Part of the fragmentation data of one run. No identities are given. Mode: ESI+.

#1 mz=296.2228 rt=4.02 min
296.2187 | 100%; 294.1758 | 10%; 282.0899 | 7%; 274.1868 | 10%; 271.0943 | 6%; 265.1856 | 6%; 265.0495 | 9%; 258.9607 | 6%; 253.1960 | 7%; 237.0382 | 7%; 235.1299 | 6%; 234.1635 | 7%; 233.0774 | 7%; 232.9954 | 7%; 227.9615 | 9%; 227.1058 | 7%; 227.0602 | 7%; 226.9494 | 6%; 220.1001 | 6%; 219.1326 | 7%; 214.1089 | 7%; 213.0850 | 8%; 212.0684 | 8%; 201.1616 | 6%; 185.1058 | 8%; 183.1450 | 7%; 182.0800 | 7%; 177.0950 | 6%; 158.9669 | 6%; 151.1482 | 7%; 151.0357 | 8%; 143.0645 | 6%; 141.0552 | 7%; 121.1035 | 6%; 111.1139 | 7%; 109.8461 | 8%

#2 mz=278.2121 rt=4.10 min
278.2080 | 100%; 276.1741 | 4%; 266.1812 | 6%; 242.1983 | 7%; 238.9938 | 6%; 237.1398 | 5%; 233.0710 | 6%; 231.9299 | 6%; 226.0599 | 7%; 226.0359 | 8%; 223.9998 | 6%; 219.1075 | 10%; 217.0953 | 8%; 211.1049 | 6%; 199.9662 | 6%; 198.1863 | 7%; 197.0051 | 5%; 195.1323 | 6%; 195.0600 | 4%; 188.0825 | 6%; 178.9989 | 8%; 177.0894 | 8%; 165.9322 | 6%; 162.9995 | 8%; 161.0740 | 7%; 159.0620 | 5%; 153.0946 | 7%; 148.0563 | 6%; 142.1183 | 6%; 124.1137 | 7%; 122.1108 | 6%; 121.0946 | 6%

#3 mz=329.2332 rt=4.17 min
329.2303 | 100%; 327.3058 | 9%; 327.2012 | 8%; 327.1647 | 14%; 313.0196 | 8%; 296.9212 | 9%; 286.3106 | 8%; 283.8943 | 8%; 269.1771 | 9%; 269.0465 | 12%; 267.9702 | 11%; 264.1039 | 9%; 261.1172 | 8%; 259.0789 | 8%; 251.1722 | 8%; 236.1134 | 9%; 231.9937 | 9%; 221.1109 | 11%; 217.0906 | 11%; 215.9444 | 8%; 212.1068 | 9%; 193.0113 | 9%; 189.0829 | 10%; 188.0689 | 9%; 171.0657 | 9%; 171.0189 | 8%; 169.9352 | 10%; 155.1777 | 8%; 153.0556 | 10%; 150.0489 | 10%; 149.1312 | 9%; 143.8749 | 8%; 140.0852 | 10%; 139.0271 | 9%; 114.1044 | 8%; 72.0904 | 8%

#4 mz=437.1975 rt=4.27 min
437.1943 | 100%; 434.2328 | 7%; 423.2420 | 7%; 421.3034 | 6%; 401.0968 | 6%; 395.1123 | 6%; 375.2008 | 6%; 373.2257 | 7%; 371.3094 | 6%; 365.3354 | 6%; 363.7963 | 6%; 363.1816 | 6%; 362.1165 | 6%; 359.1750 | 11%; 356.9087 | 8%; 339.3523 | 6%; 308.1094 | 7%; 307.0657 | 7%; 305.1435 | 8%; 297.1154 | 6%; 296.1435 | 6%; 290.9229 | 6%; 288.1324 | 6%; 271.2123 | 8%; 269.0500 | 6%; 240.8778 | 8%; 223.0955 | 6%; 222.0799 | 7%; 210.0741 | 6%; 209.1319 | 6%; 197.0781 | 6%; 191.0670 | 7%; 178.0657 | 7%; 165.1237 | 6%; 154.0766 | 6%; 111.0006 | 6%

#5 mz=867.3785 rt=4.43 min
734.8077 | 5%; 649.3043 | 6%; 604.2369 | 5%; 570.9125 | 5%; 498.2551 | 5%; 459.1924 | 5%; 456.1665 | 18%; 455.1679 | 16%; 454.1743 | 13%; 453.1682 | 100%; 440.1378 | 6%; 438.2021 | 6%; 437.1918 | 12%; 431.3508 | 7%; 431.1979 | 7%; 312.8366 | 6%; 289.1026 | 6%; 226.9498 | 12%

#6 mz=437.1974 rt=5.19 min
437.1956 | 100%; 435.1730 | 8%; 432.8658 | 7%; 422.4935 | 7%; 406.2036 | 10%; 398.1490 | 8%; 373.1992 | 9%; 367.2480 | 8%; 366.6876 | 7%; 361.1934 | 8%; 358.2272 | 7%; 355.2829 | 7%; 336.9043 | 9%; 336.1777 | 7%; 335.1458 | 6%; 334.3119 | 7%; 326.9041 | 7%; 324.1462 | 9%; 323.0506 | 8%; 322.2391 | 7%; 311.2269 | 8%; 304.9005 | 7%; 302.1162 | 8%; 300.9170 | 7%; 271.8784 | 7%; 269.1615 | 7%; 256.1597 | 11%; 250.1178 | 7%; 224.1523 | 7%; 209.0784 | 9%; 192.9426 | 6%; 165.0954 | 7%; 151.0701 | 7%; 147.0751 | 7%; 139.1189 | 7%; 137.0724 | 7%

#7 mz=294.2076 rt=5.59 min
294.2038 | 100%; 292.1534 | 3%; 291.9285 | 4%; 288.8793 | 4%; 286.1524 | 5%; 282.9596 | 4%; 279.2023 | 5%; 276.2800 | 4%; 274.2196 | 4%; 273.0771 | 4%; 261.0980 | 5%; 258.9477 | 4%; 256.1649 | 7%; 253.9660 | 5%; 253.0913 | 4%; 252.1138 | 4%; 251.0632 | 5%; 229.0535 | 4%; 226.9497 | 5%; 225.9673 | 4%; 219.1001 | 4%; 215.0300 | 4%; 213.1662 | 6%; 195.0936 | 5%; 189.0885 | 4%; 185.0731 | 5%; 182.0718 | 5%; 179.0577 | 4%; 179.0017 | 4%; 174.1014 | 5%; 171.0684 | 5%; 171.0346 | 5%; 163.0682 | 4%; 160.1329 | 4%; 159.0772 | 4%; 107.9705 | 4%

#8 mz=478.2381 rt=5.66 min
478.2358 | 100%; 476.3505 | 18%; 476.2933 | 5%; 463.1200 | 4%; 459.2519 | 5%; 456.3433 | 5%; 437.3444 | 5%; 434.0209 | 5%; 412.7474 | 5%; 411.8542 | 5%; 411.0670 | 5%; 393.1718 | 5%; 377.2117 | 5%; 363.2571 | 4%; 354.2399 | 4%; 346.2799 | 6%; 337.1484 | 4%; 326.1661 | 5%; 322.1241 | 4%; 305.1815 | 5%; 283.0666 | 5%; 279.1689 | 4%; 258.9540 | 7%; 250.1787 | 7%; 249.1047 | 6%; 233.0437 | 5%; 223.1339 | 5%; 219.0146 | 4%; 209.1057 | 4%; 207.1017 | 4%; 200.0704 | 5%; 197.0751 | 5%; 196.1318 | 5%; 166.9671 | 6%; 155.0959 | 6%; 109.0610 | 4%

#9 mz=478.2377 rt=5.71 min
478.2337 | 100%; 476.3486 | 2%; 475.1870 | 1%; 475.0179 | 1%; 457.2161 | 2%; 454.1697 | 1%; 443.4893 | 2%; 414.2617 | 1%; 399.1065 | 2%; 393.2276 | 1%; 386.1946 | 1%; 373.3374 | 1%; 367.2173 | 1%; 363.2673 | 1%; 347.0402 | 1%; 345.2183 | 1%; 328.3160 | 1%; 327.2062 | 2%; 305.1889 | 2%; 297.1057 | 1%; 295.1547 | 1%; 288.9608 | 1%; 288.6869 | 1%; 285.0932 | 1%; 278.1859 | 1%; 250.1831 | 2%; 243.2034 | 1%; 235.1209 | 1%; 209.0830 | 1%; 199.0586 | 4%; 168.0029 | 1%; 163.0760 | 1%; 156.0992 | 1%; 139.0085 | 2%; 128.8932 | 2%; 120.0632 | 2%

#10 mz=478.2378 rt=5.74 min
478.2325 | 100%; 476.4235 | 2%; 476.3487 | 2%; 476.3132 | 1%; 472.1497 | 2%; 443.8239 | 1%; 441.7717 | 2%; 438.6773 | 1%; 424.2330 | 1%; 410.8224 | 1%; 407.2584 | 1%; 388.4149 | 2%; 378.8524 | 1%; 378.2212 | 1%; 360.8862 | 1%; 336.1806 | 2%; 332.1239 | 1%; 309.1666 | 1%; 300.1262 | 1%; 294.1674 | 4%; 286.1287 | 1%; 278.0858 | 2%; 270.0202 | 1%; 251.1876 | 1%; 250.1740 | 1%; 249.1361 | 1%; 244.1630 | 1%; 235.1357 | 1%; 199.0631 | 3%; 177.1160 | 1%; 167.1060 | 1%; 166.0887 | 1%; 163.1139 | 1%; 163.0758 | 1%; 161.0715 | 1%; 125.0201 | 1%

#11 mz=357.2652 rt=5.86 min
357.2607 | 100%; 355.1943 | 14%; 355.1474 | 6%; 342.2661 | 7%; 341.1623 | 7%; 337.0829 | 8%; 329.0375 | 8%; 327.1880 | 6%; 319.1983 | 8%; 316.3139 | 8%; 316.0484 | 7%; 315.1645 | 6%; 301.1480 | 10%; 293.2086 | 6%; 286.1425 | 6%; 283.0702 | 6%; 278.1923 | 7%; 269.1120 | 7%; 265.1240 | 8%; 263.2509 | 6%; 243.9985 | 6%; 241.1126 | 6%; 238.1088 | 7%; 234.1025 | 6%; 227.2138 | 6%; 227.0908 | 6%; 223.0980 | 13%; 216.1143 | 8%; 212.0287 | 7%; 209.0743 | 6%; 187.1340 | 8%; 172.0383 | 6%; 165.0849 | 6%; 111.0069 | 6%; 110.0256 | 6%; 107.9685 | 7%

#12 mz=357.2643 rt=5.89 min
357.2619 | 100%; 355.3271 | 4%; 355.2787 | 7%; 355.2375 | 6%; 354.2666 | 4%; 349.4282 | 5%; 342.2661 | 5%; 331.3160 | 4%; 324.9096 | 5%; 317.0684 | 6%; 311.2477 | 5%; 304.9558 | 5%; 296.0990 | 6%; 294.0955 | 4%; 282.2738 | 5%; 277.1775 | 4%; 275.1104 | 4%; 267.7881 | 4%; 253.1358 | 7%; 241.1034 | 4%; 235.1269 | 4%; 229.1232 | 4%; 223.0995 | 4%; 217.0839 | 5%; 207.1133 | 5%; 205.0105 | 5%; 173.9598 | 4%; 170.2079 | 5%; 169.0870 | 12%; 168.8914 | 5%; 140.1371 | 4%; 140.0453 | 5%; 139.0754 | 5%; 139.0390 | 9%; 111.0426 | 5%; 100.0734 | 5%

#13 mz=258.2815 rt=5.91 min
258.2790 | 100%; 256.2988 | 12%; 256.2685 | 12%; 253.0659 | 7%; 238.0626 | 6%; 219.0971 | 6%; 214.9191 | 7%; 197.9759 | 6%; 182.9349 | 7%; 179.0736 | 7%; 175.9578 | 5%; 170.1299 | 5%; 170.0858 | 6%; 161.0943 | 5%; 156.9805 | 6%; 156.1363 | 5%; 147.1134 | 6%; 95.0877 | 8%

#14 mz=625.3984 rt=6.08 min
625.3918 | 100%; 621.2750 | 5%; 578.0314 | 4%; 563.2926 | 4%; 542.3660 | 4%; 526.3143 | 4%; 524.1066 | 4%; 477.2596 | 5%; 471.0836 | 5%; 470.0690 | 4%; 435.2214 | 4%; 427.0225 | 4%; 407.1754 | 4%; 387.2677 | 4%; 368.8406 | 4%; 361.2240 | 4%; 355.0056 | 4%; 346.1999 | 4%; 341.1740 | 4%; 326.1877 | 5%; 321.1541 | 5%; 309.1590 | 4%; 297.2480 | 4%; 295.1072 | 4%; 263.1255 | 4%; 263.0965 | 4%; 262.1385 | 5%; 239.9648 | 4%; 235.1395 | 4%; 226.9463 | 8%; 177.0477 | 4%; 135.0504 | 4%; 128.9160 | 4%; 127.0382 | 4%; 109.1050 | 4%; 109.0655 | 4%

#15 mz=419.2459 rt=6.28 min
419.2408 | 100%; 417.3389 | 4%; 417.2758 | 19%; 404.0108 | 5%; 403.3190 | 8%; 399.2761 | 7%; 389.2423 | 9%; 382.3029 | 4%; 352.2119 | 5%; 342.3240 | 6%; 330.8985 | 5%; 317.2080 | 12%; 314.2244 | 6%; 313.2127 | 6%; 309.1680 | 7%; 306.1308 | 5%; 288.9294 | 5%; 262.9951 | 5%; 261.1714 | 5%; 222.0880 | 7%; 221.1075 | 5%; 205.0812 | 5%; 193.0939 | 7%; 188.0986 | 8%; 170.0335 | 6%; 164.9234 | 6%; 163.1111 | 5%; 151.0719 | 5%; 140.0684 | 8%; 133.0656 | 5%; 129.0645 | 6%

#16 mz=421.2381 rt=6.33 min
421.2356 | 100%; 419.2387 | 84%; 418.3184 | 6%; 418.2722 | 7%; 409.1490 | 6%; 402.1380 | 6%; 381.9818 | 8%; 381.2004 | 6%; 377.0267 | 6%; 358.1056 | 7%; 342.0453 | 7%; 341.0963 | 7%; 332.2188 | 7%; 321.1678 | 6%; 314.0420 | 6%; 288.1320 | 6%; 281.1248 | 7%; 256.0830 | 7%; 249.0391 | 7%; 223.0688 | 7%; 219.1769 | 6%; 218.8411 | 7%; 212.0665 | 6%; 211.0879 | 6%; 201.1137 | 7%; 199.9103 | 6%; 190.0340 | 6%; 187.0606 | 6%; 183.0293 | 6%; 181.0850 | 6%; 165.0543 | 6%; 150.1028 | 10%; 140.1230 | 6%; 133.9791 | 6%; 119.0339 | 6%; 95.0490 | 6%

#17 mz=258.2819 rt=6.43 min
258.2782 | 100%; 256.2993 | 31%; 256.2698 | 5%; 256.0792 | 5%; 249.0417 | 6%; 236.9948 | 6%; 222.2367 | 6%; 221.1876 | 5%; 218.9731 | 4%; 217.0805 | 5%; 214.1288 | 5%; 204.1333 | 4%; 190.1598 | 4%; 189.1594 | 8%; 188.9778 | 5%; 182.0473 | 7%; 148.0490 | 6%; 142.9713 | 6%; 117.0679 | 5%; 93.9594 | 5%

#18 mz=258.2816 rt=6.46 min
258.2790 | 100%; 256.2992 | 43%; 256.2605 | 23%; 256.1594 | 4%; 249.1236 | 5%; 245.1281 | 6%; 242.1024 | 9%; 240.2773 | 7%; 233.9775 | 5%; 220.1235 | 6%; 219.9346 | 5%; 219.1003 | 8%; 217.0866 | 7%; 215.0796 | 5%; 207.1687 | 4%; 206.0861 | 7%; 203.0090 | 8%; 199.0695 | 6%; 197.0863 | 6%; 189.9789 | 6%; 189.1623 | 6%; 178.9964 | 6%; 166.1939 | 9%; 162.0987 | 5%; 141.0456 | 6%; 137.1351 | 5%; 137.0605 | 8%; 133.1026 | 5%; 122.0536 | 5%; 101.0533 | 6%

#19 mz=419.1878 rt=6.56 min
419.1824 | 85%; 417.2619 | 100%; 417.2076 | 6%; 417.0816 | 8%; 416.3073 | 6%; 381.2429 | 7%; 380.2837 | 8%; 376.1652 | 7%; 371.2173 | 6%; 360.2139 | 6%; 355.2111 | 7%; 342.1776 | 8%; 333.1588 | 8%; 328.2509 | 7%; 322.1601 | 6%; 301.9913 | 8%; 300.2368 | 9%; 293.2154 | 6%; 293.1405 | 7%; 286.1122 | 6%; 283.1336 | 6%; 274.0813 | 6%; 257.1765 | 7%; 235.9240 | 7%; 204.1394 | 7%; 200.0931 | 6%; 199.0941 | 13%; 193.0917 | 8%; 184.1186 | 8%; 182.1578 | 7%; 182.0611 | 6%; 176.0635 | 6%; 145.0975 | 6%; 138.0573 | 6%; 107.9643 | 6%; 75.8927 | 8%

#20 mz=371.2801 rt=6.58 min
371.2776 | 100%; 369.2698 | 9%; 369.1978 | 8%; 368.9879 | 9%; 354.3400 | 10%; 337.3092 | 7%; 328.1895 | 10%; 312.1474 | 8%; 309.2093 | 9%; 303.0612 | 7%; 296.1883 | 7%; 291.8710 | 7%; 288.9246 | 7%; 276.1514 | 8%; 255.1090 | 7%; 238.1366 | 8%; 237.1187 | 7%; 231.0613 | 7%; 227.1030 | 8%; 212.2086 | 7%; 197.0810 | 12%; 192.1168 | 7%; 189.1736 | 8%; 169.0390 | 7%; 159.0875 | 8%; 153.1442 | 7%; 153.0517 | 11%; 143.0669 | 7%; 141.0742 | 7%; 139.0297 | 7%; 137.0571 | 17%; 127.0402 | 7%; 125.1294 | 7%; 115.9596 | 7%; 111.0076 | 11%; 110.0676 | 8%

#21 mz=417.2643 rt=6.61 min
417.2610 | 100%; 415.2968 | 17%; 400.8458 | 8%; 400.3359 | 7%; 388.8745 | 8%; 378.2682 | 7%; 375.8488 | 7%; 373.2478 | 7%; 371.3862 | 8%; 371.2213 | 7%; 356.7546 | 7%; 354.7088 | 7%; 337.3133 | 9%; 337.1598 | 7%; 333.1480 | 8%; 321.2035 | 9%; 319.2197 | 7%; 301.1580 | 7%; 300.9029 | 7%; 291.9491 | 7%; 291.2048 | 6%; 287.1231 | 9%; 272.1309 | 7%; 252.1488 | 13%; 247.1393 | 6%; 219.1209 | 7%; 219.0679 | 7%; 199.0901 | 11%; 198.0825 | 7%; 185.0435 | 7%; 183.1073 | 7%; 175.1510 | 7%; 149.0949 | 8%; 139.0695 | 8%; 130.9622 | 9%; 121.0685 | 8%

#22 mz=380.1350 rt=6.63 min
380.1338 | 100%; 378.2571 | 12%; 377.2785 | 9%; 377.2337 | 15%; 370.6573 | 9%; 350.1052 | 10%; 344.8629 | 9%; 338.2273 | 9%; 336.8707 | 9%; 336.0383 | 11%; 320.8893 | 10%; 317.1530 | 9%; 316.2852 | 9%; 315.1606 | 10%; 297.1064 | 9%; 289.0382 | 9%; 281.1310 | 10%; 277.2263 | 10%; 271.1549 | 27%; 266.1427 | 9%; 264.2430 | 10%; 263.1602 | 16%; 243.9461 | 10%; 237.1482 | 11%; 235.1016 | 9%; 230.8764 | 10%; 220.1441 | 12%; 208.1082 | 12%; 199.0498 | 9%; 197.1142 | 9%; 197.0809 | 20%; 197.0164 | 9%; 177.1144 | 9%; 167.0263 | 9%; 158.9216 | 9%; 144.9871 | 9%

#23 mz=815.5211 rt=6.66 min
815.5120 | 100%; 813.4713 | 28%; 813.0474 | 6%; 812.4819 | 31%; 812.3892 | 6%; 810.9602 | 6%; 783.3807 | 7%; 738.9405 | 6%; 726.5544 | 6%; 725.2621 | 6%; 723.0768 | 6%; 701.0051 | 6%; 697.2423 | 6%; 681.8734 | 6%; 680.3289 | 10%; 634.7297 | 7%; 617.3255 | 6%; 597.0467 | 6%; 570.8552 | 6%; 556.1665 | 7%; 540.2065 | 6%; 423.2212 | 8%; 395.1673 | 8%; 383.1804 | 6%; 365.1601 | 8%; 350.2356 | 7%; 347.1509 | 5%; 330.9643 | 6%; 329.1925 | 7%; 315.1819 | 6%; 279.2317 | 6%; 229.0443 | 6%; 226.9499 | 7%; 175.9525 | 7%; 171.0605 | 6%; 107.9642 | 8%

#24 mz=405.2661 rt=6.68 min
405.2612 | 100%; 403.2520 | 4%; 390.7131 | 6%; 387.3057 | 5%; 345.0885 | 5%; 333.1586 | 5%; 322.8890 | 5%; 310.1668 | 5%; 307.2355 | 4%; 305.2128 | 5%; 293.1427 | 7%; 265.9736 | 6%; 247.1297 | 7%; 233.0742 | 6%; 221.1405 | 5%

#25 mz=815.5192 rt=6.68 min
815.5091 | 100%; 812.4699 | 5%; 811.2296 | 5%; 747.7750 | 8%; 723.9710 | 7%; 721.2263 | 9%; 713.8955 | 8%; 620.2715 | 6%; 595.3313 | 6%; 543.3568 | 9%; 504.1947 | 7%; 488.7710 | 6%; 478.3459 | 7%; 435.2783 | 6%; 431.2102 | 6%; 426.2114 | 7%; 381.1767 | 7%; 376.8176 | 10%; 367.2283 | 7%; 358.2973 | 7%; 347.2635 | 7%; 315.0724 | 7%; 311.1772 | 6%; 274.9550 | 7%; 269.0923 | 6%; 174.9428 | 8%; 161.0640 | 8%

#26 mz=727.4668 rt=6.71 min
727.4596 | 100%; 712.1379 | 5%; 681.1967 | 6%; 641.3546 | 4%; 615.5529 | 5%; 583.7730 | 5%; 549.7792 | 6%; 548.7996 | 6%; 546.0381 | 5%; 513.1736 | 5%; 499.1494 | 5%; 463.1982 | 6%; 385.0497 | 6%; 359.2292 | 7%; 352.9944 | 6%; 330.2015 | 6%; 317.1750 | 5%; 272.1607 | 6%; 246.1081 | 6%; 153.0556 | 6%; 151.0725 | 7%

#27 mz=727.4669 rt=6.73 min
727.4595 | 100%; 723.3078 | 3%; 712.6896 | 2%; 712.6258 | 2%; 676.7523 | 2%; 668.3544 | 2%; 642.9453 | 2%; 641.3566 | 2%; 609.9750 | 2%; 495.2390 | 2%; 485.3102 | 2%; 482.9366 | 2%; 461.3405 | 2%; 448.1917 | 2%; 419.1934 | 4%; 403.1803 | 2%; 402.1579 | 2%; 393.2512 | 2%; 384.6979 | 2%; 373.9066 | 2%; 366.2605 | 2%; 362.9439 | 2%; 347.2217 | 2%; 336.2248 | 2%; 331.2146 | 2%; 301.1366 | 3%; 279.0894 | 3%; 271.1161 | 2%; 269.1447 | 2%; 257.1862 | 2%; 226.9506 | 4%; 207.0589 | 2%; 206.9874 | 2%; 198.0769 | 2%; 193.0475 | 2%; 130.1639 | 3%

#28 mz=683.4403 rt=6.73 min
683.4344 | 100%; 650.0809 | 4%; 647.7689 | 4%; 598.3373 | 3%; 565.3198 | 4%; 546.7726 | 3%; 465.1960 | 4%; 419.2163 | 3%; 404.1680 | 4%; 388.1840 | 5%; 373.1566 | 4%; 368.1713 | 4%; 337.1853 | 5%; 308.1758 | 4%; 301.1550 | 5%; 286.3042 | 4%; 257.1415 | 4%; 241.1034 | 4%; 230.9371 | 4%; 226.9571 | 5%; 223.1000 | 5%; 221.1171 | 4%; 199.1026 | 4%; 151.0733 | 4%; 144.0517 | 4%; 140.9559 | 4%; 107.0851 | 4%

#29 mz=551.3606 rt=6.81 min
551.3527 | 100%; 531.3878 | 5%; 498.2363 | 5%; 480.6942 | 7%; 467.2318 | 6%; 455.1614 | 5%; 442.1017 | 5%; 440.8680 | 7%; 425.2210 | 6%; 424.9009 | 5%; 371.1571 | 7%; 307.1277 | 7%; 293.1466 | 6%; 289.1494 | 6%; 285.1528 | 7%; 275.1195 | 7%; 259.1042 | 7%; 231.1271 | 6%; 215.0887 | 5%; 214.1637 | 6%; 199.0888 | 8%; 186.0923 | 6%; 142.0589 | 5%; 111.0465 | 6%; 105.0311 | 7%

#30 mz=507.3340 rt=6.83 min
507.3282 | 100%; 505.2753 | 5%; 505.2205 | 5%; 501.8283 | 7%; 487.8688 | 5%; 443.8949 | 6%; 442.1898 | 5%; 422.2060 | 5%; 420.2207 | 5%; 420.1922 | 5%; 416.1831 | 6%; 406.2346 | 6%; 394.2061 | 10%; 371.1567 | 6%; 369.3057 | 6%; 366.2788 | 6%; 316.9225 | 7%; 302.1396 | 11%; 301.1405 | 5%; 300.9851 | 6%; 291.0922 | 5%; 282.1429 | 5%; 279.1255 | 8%; 277.1370 | 5%; 237.0776 | 7%; 199.0946 | 5%; 194.0550 | 5%; 193.1052 | 5%; 171.0656 | 5%; 168.0876 | 6%; 159.1172 | 7%; 157.0577 | 5%; 142.0637 | 7%; 127.0377 | 6%; 123.1179 | 6%; 111.0382 | 5%

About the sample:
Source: Cyanobacteria
Acquired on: maXis
Preparation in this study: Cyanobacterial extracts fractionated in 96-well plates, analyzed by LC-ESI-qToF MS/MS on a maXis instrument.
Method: LC-ESI-qToF MS/MS, maXis
Project: Cyanobacteria
